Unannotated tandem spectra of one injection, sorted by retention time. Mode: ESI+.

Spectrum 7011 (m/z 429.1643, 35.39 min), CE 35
411.1484 / 5
267.1294 / 100

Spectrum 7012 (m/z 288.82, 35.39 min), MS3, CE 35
270.9658 / 100
253.0849 / 30
234.8855 / 11
229.1093 / 12
225.0371 / 4
210.9573 / 54
207.2464 / 11
175.0768 / 31
170.5882 / 11
165.0076 / 11
155.0382 / 28
151.0038 / 12
134.9541 / 15
132.7836 / 7
127.1352 / 13
98.8872 / 16

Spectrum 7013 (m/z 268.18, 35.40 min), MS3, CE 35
213.3862 / 2
212.6234 / 9
212.0230 / 100

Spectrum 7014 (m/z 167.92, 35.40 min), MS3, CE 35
150.0085 / 45
149.3428 / 6
137.8952 / 12
126.8301 / 4
126.0040 / 42
121.9275 / 5
109.9734 / 100
69.1845 / 3

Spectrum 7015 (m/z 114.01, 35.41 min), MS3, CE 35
99.6566 / 7
95.8467 / 100

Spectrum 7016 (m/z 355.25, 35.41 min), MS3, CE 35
337.3100 / 46
325.3041 / 47
307.4473 / 28
295.0959 / 11
277.0502 / 34
265.1289 / 91
264.2701 / 47
249.2781 / 14
235.4631 / 20
225.6678 / 47
211.1318 / 17
201.1844 / 51
195.1599 / 74
194.0590 / 100
193.2622 / 31
183.1826 / 87

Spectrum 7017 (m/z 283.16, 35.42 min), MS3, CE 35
253.1913 / 3
223.2823 / 3
211.1641 / 100

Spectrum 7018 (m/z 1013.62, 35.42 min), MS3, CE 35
1002.4028 / 3
1001.6355 / 8
1000.5735 / 15
998.8223 / 100
997.3761 / 26
996.6870 / 19
994.4961 / 15
989.7192 / 10
973.4551 / 16

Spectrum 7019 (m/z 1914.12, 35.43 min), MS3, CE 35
1910.5217 / 3
1907.5210 / 31
1876.0747 / 19
1864.0742 / 5
1862.3528 / 4
1859.2532 / 23
1856.4917 / 4
1854.9502 / 100
1853.1682 / 4
1736.8713 / 2
1704.9675 / 2

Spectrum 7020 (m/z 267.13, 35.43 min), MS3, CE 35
239.0688 / 100
225.0958 / 7
224.1069 / 4

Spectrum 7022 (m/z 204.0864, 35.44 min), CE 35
186.0616 / 42
167.9945 / 100
162.1129 / 3
156.0190 / 16
149.9924 / 7
145.0347 / 3
143.9031 / 10
137.9342 / 28
127.0160 / 5
125.9904 / 25
122.0433 / 3
113.9637 / 67
95.8819 / 16

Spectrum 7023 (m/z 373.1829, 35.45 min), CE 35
355.2522 / 100
354.3234 / 2
337.2007 / 2
313.2457 / 60
295.2585 / 3
284.2723 / 3
283.1700 / 76
253.2698 / 4
211.0450 / 33
203.1095 / 5
201.0787 / 19
195.0813 / 8
193.0960 / 2

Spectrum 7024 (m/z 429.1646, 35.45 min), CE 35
411.3088 / 7
267.1149 / 100

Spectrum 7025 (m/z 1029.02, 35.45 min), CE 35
1016.3950 / 15
1014.8137 / 10
1013.7310 / 100
1011.8423 / 30
1010.8495 / 71
1008.7578 / 32
1007.7485 / 45
1005.7815 / 67
1004.9565 / 47
1002.9755 / 14
1001.9269 / 24
998.4851 / 38
996.6312 / 10
995.9232 / 22
992.9214 / 16
989.9329 / 24
983.0851 / 9
982.4504 / 10

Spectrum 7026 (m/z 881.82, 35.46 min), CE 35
868.9761 / 79
867.4668 / 31
866.5490 / 100
865.8526 / 16
864.6954 / 37
863.7584 / 84
862.2315 / 42
861.2443 / 30
860.5692 / 8
859.5581 / 40
858.3515 / 12
854.9174 / 7
854.2567 / 18
852.7513 / 8
848.5076 / 12
847.5226 / 7
846.8466 / 9
845.4437 / 10

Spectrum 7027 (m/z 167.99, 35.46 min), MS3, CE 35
150.0639 / 100
140.0517 / 12
137.9636 / 33
126.8870 / 14
125.9772 / 72
124.0684 / 8
121.9674 / 14
112.0860 / 4
109.9769 / 98
80.0997 / 2

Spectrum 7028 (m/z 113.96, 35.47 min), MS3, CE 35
95.9511 / 100

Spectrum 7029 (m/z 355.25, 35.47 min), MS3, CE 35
337.3496 / 100
327.2957 / 6
325.1449 / 41
307.5305 / 3
296.0274 / 7
295.3134 / 10
288.5384 / 15
283.3797 / 4
267.0865 / 4
261.4135 / 6
254.7545 / 3
232.8701 / 12
212.6519 / 10
211.1306 / 13
195.9653 / 4
195.1745 / 3
193.1405 / 7

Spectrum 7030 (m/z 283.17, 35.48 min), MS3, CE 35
255.2394 / 2
253.2430 / 7
211.1588 / 100
195.1284 / 6

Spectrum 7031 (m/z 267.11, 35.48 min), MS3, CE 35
249.1870 / 3
239.1691 / 100
238.5450 / 10
225.2156 / 9

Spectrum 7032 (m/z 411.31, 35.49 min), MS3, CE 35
393.2629 / 18
383.4496 / 25
381.2062 / 46
367.3451 / 100
365.1089 / 13
363.5373 / 11
362.8883 / 8
352.1801 / 10
324.1041 / 29
321.3438 / 8
291.2473 / 12
235.3639 / 63

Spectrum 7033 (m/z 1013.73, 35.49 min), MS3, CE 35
1002.6689 / 13
1001.5088 / 100
999.8826 / 65
998.9250 / 65
998.3109 / 28
996.8032 / 33
995.9667 / 39
994.5945 / 21
993.8328 / 49
992.6409 / 15
990.6077 / 34
987.2368 / 7
986.0470 / 14
983.4907 / 52
982.8136 / 22
980.6813 / 56
371.4106 / 3

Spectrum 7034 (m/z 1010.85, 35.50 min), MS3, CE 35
998.8246 / 81
997.1038 / 24
996.4729 / 42
995.4775 / 100
992.7246 / 12
991.5891 / 21
987.2882 / 4
986.6113 / 33
981.0122 / 31
965.2329 / 10
717.5088 / 12
541.4982 / 7

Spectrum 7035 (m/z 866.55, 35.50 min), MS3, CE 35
856.4525 / 92
853.6994 / 100
845.7979 / 87

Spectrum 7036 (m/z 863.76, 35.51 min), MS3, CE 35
855.5030 / 5
853.7527 / 69
851.3417 / 64
850.4412 / 55
848.4606 / 68
847.2910 / 41
845.4284 / 81
842.5377 / 100
841.8002 / 48
813.0809 / 13
809.2117 / 6
801.5025 / 5
652.1464 / 5
648.1580 / 3

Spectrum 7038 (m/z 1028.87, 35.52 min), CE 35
1014.2173 / 34
1013.5922 / 36
1011.6289 / 19
1010.7173 / 100
1008.7295 / 35
1007.8992 / 14
1005.6497 / 52
1004.2410 / 12
1002.6519 / 22
1001.6855 / 33
999.7524 / 25
998.6819 / 19
996.6348 / 16
995.8066 / 15
995.0405 / 14
992.4436 / 21
983.6985 / 9
972.8506 / 10

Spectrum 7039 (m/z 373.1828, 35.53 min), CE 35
356.2863 / 4
355.2882 / 100
337.2594 / 5
313.2883 / 54
300.9356 / 3
295.1982 / 2
292.0866 / 4
283.1215 / 54
265.1984 / 2
253.2289 / 5
211.0822 / 33
209.2522 / 2
203.1737 / 2
200.9832 / 18
195.0619 / 10
193.1156 / 2

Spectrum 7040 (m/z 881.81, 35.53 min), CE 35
869.0062 / 100
867.1964 / 28
866.3969 / 91
864.7017 / 81
863.8727 / 66
861.9894 / 66
860.0672 / 25
859.4154 / 9
857.3310 / 18
856.2565 / 24
855.3374 / 26
848.4794 / 17
845.9772 / 10
844.4659 / 17
843.3584 / 8
839.1572 / 33
834.7440 / 12
827.6422 / 7

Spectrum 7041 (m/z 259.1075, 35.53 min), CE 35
215.0709 / 100

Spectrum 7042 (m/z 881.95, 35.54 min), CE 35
869.0159 / 100
867.6870 / 29
866.8234 / 82
864.4990 / 60
863.8278 / 72
862.2582 / 46
861.4168 / 48
859.6941 / 30
858.7733 / 42
857.5275 / 10
856.6341 / 9
855.3901 / 11
854.5941 / 16
852.8733 / 7
851.2623 / 13
850.5745 / 16
848.6707 / 14
843.2104 / 28

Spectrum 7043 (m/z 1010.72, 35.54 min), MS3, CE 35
998.8275 / 79
996.8384 / 42
995.9695 / 65
977.4594 / 38
975.5085 / 100
849.3942 / 7
725.7302 / 3
685.1372 / 4
458.6688 / 5

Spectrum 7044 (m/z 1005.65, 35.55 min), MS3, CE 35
992.7584 / 100
981.5205 / 82

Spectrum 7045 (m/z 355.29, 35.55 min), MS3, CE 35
337.2707 / 73
325.2839 / 100
307.3666 / 15
297.3684 / 10
290.9700 / 16
282.9792 / 12
264.9299 / 19
212.0032 / 8
210.9430 / 13
195.4394 / 24

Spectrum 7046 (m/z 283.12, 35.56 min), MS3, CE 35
273.8134 / 6
265.2462 / 11
223.2365 / 3
211.1320 / 100
202.1408 / 6
195.1461 / 4

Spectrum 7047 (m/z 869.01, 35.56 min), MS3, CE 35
860.5252 / 2
858.8426 / 52
857.4494 / 44
856.2048 / 79
855.5060 / 31
854.1810 / 100
851.9535 / 66
850.8669 / 28
848.7158 / 36
846.9564 / 27
841.0867 / 38
549.8528 / 2

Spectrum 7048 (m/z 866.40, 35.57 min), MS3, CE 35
854.2249 / 100
850.9617 / 29
638.8607 / 3

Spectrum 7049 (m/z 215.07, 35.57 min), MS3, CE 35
198.1350 / 100
197.0382 / 19

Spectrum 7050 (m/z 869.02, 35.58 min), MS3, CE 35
859.8044 / 20
858.5241 / 26
856.3444 / 100
854.1619 / 93
853.5389 / 43
851.7329 / 26
851.0396 / 6
847.9944 / 41
842.1874 / 3

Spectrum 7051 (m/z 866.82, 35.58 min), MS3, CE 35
856.3990 / 73
854.6537 / 62
853.6937 / 100
852.9384 / 36
851.8581 / 45
846.7658 / 25
843.9225 / 33
843.2491 / 4
834.4623 / 22
462.9144 / 4
461.9832 / 2

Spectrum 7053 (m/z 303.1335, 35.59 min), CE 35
285.1651 / 100

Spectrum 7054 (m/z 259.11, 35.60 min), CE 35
215.1821 / 100

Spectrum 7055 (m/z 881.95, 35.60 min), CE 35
869.0226 / 69
867.4613 / 5
866.4771 / 100
864.8552 / 19
863.9373 / 39
862.4704 / 5
861.6736 / 8
859.7643 / 27
857.2232 / 21
855.6938 / 25
854.9247 / 11
853.7705 / 7
852.8256 / 3
850.1997 / 15
849.1265 / 12
847.0024 / 8
831.6848 / 5
683.5944 / 2

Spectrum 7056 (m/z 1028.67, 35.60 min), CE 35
1016.3527 / 15
1013.4382 / 54
1011.6168 / 25
1010.5994 / 100
1008.6205 / 26
1007.9178 / 56
1006.2075 / 13
1005.5708 / 38
1001.4695 / 18
999.6337 / 9
998.6281 / 10
995.5510 / 35
992.7029 / 29
989.9043 / 11
983.6387 / 14
982.5234 / 12
980.6456 / 10
978.4698 / 9

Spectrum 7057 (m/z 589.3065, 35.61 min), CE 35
571.3121 / 89
553.4025 / 100
535.3217 / 10
505.4470 / 7
474.3874 / 4
456.3439 / 4
438.4373 / 3
427.3137 / 9

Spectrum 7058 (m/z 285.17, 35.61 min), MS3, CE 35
267.2477 / 22
255.1172 / 3
249.1182 / 7
237.1626 / 3
225.1686 / 17
224.0918 / 3
207.0569 / 20
195.0789 / 100

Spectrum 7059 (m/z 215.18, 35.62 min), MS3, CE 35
198.0871 / 100
197.1375 / 32

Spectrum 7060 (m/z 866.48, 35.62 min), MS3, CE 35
856.2203 / 40
855.4007 / 19
854.4763 / 84
853.6027 / 100
852.0908 / 6
851.1486 / 61
849.9968 / 59
848.5177 / 16
847.7001 / 22
839.3666 / 28
838.3903 / 42
803.8107 / 15
286.2125 / 5

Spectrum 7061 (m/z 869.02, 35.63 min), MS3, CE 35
859.2702 / 32
858.6019 / 100
857.1728 / 15
856.2699 / 52
854.2253 / 42
853.3817 / 18
851.5970 / 57
850.4437 / 16
849.3589 / 16
848.1719 / 5
845.2106 / 24
840.4974 / 32
541.7161 / 9

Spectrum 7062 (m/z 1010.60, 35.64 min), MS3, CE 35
998.5610 / 78
996.3643 / 62
995.6471 / 100
994.8777 / 30
993.5925 / 36
992.9264 / 8
990.4803 / 20
986.6503 / 34
985.8698 / 13
983.8745 / 18
955.9612 / 9
675.2910 / 2
421.0432 / 5

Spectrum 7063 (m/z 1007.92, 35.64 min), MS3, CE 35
997.4225 / 21
993.9961 / 100
993.3347 / 11
992.7250 / 99
979.8063 / 44
978.7830 / 66
977.6860 / 17
807.0315 / 24

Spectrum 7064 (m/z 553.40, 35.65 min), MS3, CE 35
535.4161 / 96
517.5748 / 23
505.4433 / 100
489.4247 / 4
437.8461 / 7
420.2835 / 5
402.4109 / 8
393.9071 / 2
384.3280 / 4
289.0795 / 7

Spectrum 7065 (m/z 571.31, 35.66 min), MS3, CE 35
554.3481 / 3
553.2621 / 100
535.3926 / 14
505.3403 / 11
456.3467 / 6
438.1636 / 8
427.1655 / 6
420.2786 / 2

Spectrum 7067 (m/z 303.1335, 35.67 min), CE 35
285.1466 / 100

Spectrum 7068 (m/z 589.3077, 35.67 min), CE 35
571.2993 / 80
553.3199 / 100
535.3972 / 8
505.4073 / 7
456.1952 / 2
438.2524 / 3
427.3397 / 8

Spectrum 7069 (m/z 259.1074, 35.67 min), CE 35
241.1170 / 3
215.1012 / 100

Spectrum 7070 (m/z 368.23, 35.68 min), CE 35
358.8680 / 26
356.0774 / 8
351.1444 / 17
350.1991 / 100
340.0638 / 7
332.0573 / 20
327.2896 / 6
324.3174 / 10
321.2195 / 7
320.3289 / 34
278.0076 / 19
216.1831 / 19
206.1787 / 11
203.1122 / 9
202.0629 / 7
179.9821 / 8
170.9115 / 6
153.1317 / 7

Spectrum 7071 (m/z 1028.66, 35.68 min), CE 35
1013.5205 / 95
1011.6943 / 19
1010.6620 / 100
1008.6311 / 28
1007.5493 / 25
1005.6667 / 31
1004.6793 / 14
1003.5245 / 8
1002.6904 / 26
1001.6957 / 21
999.6885 / 9
998.4569 / 22
996.7612 / 8
995.5957 / 11
992.6365 / 8
989.7277 / 11
984.6382 / 12
978.7678 / 11

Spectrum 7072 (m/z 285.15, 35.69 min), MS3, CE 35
267.1176 / 22
255.2377 / 4
249.1632 / 8
225.1800 / 14
224.1910 / 2
207.1053 / 22
195.0377 / 100

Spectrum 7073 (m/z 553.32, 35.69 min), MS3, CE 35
535.3710 / 94
517.4108 / 14
505.3613 / 100
473.5958 / 2
438.2463 / 9
420.2925 / 8
402.2752 / 5
325.1178 / 2
307.0153 / 2
288.9206 / 3
245.1007 / 2

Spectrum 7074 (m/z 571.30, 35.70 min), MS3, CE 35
553.3327 / 100
535.3791 / 12
517.3262 / 3
505.3171 / 6
456.0796 / 3
437.9375 / 4
427.2878 / 4
413.5994 / 2
359.6083 / 4

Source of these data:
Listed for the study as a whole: food metagenome, blank sample
Mass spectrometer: LTQ-FT (Thermo Fisher Scientific)
Run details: organism: food metagenome; food: Honey
Study: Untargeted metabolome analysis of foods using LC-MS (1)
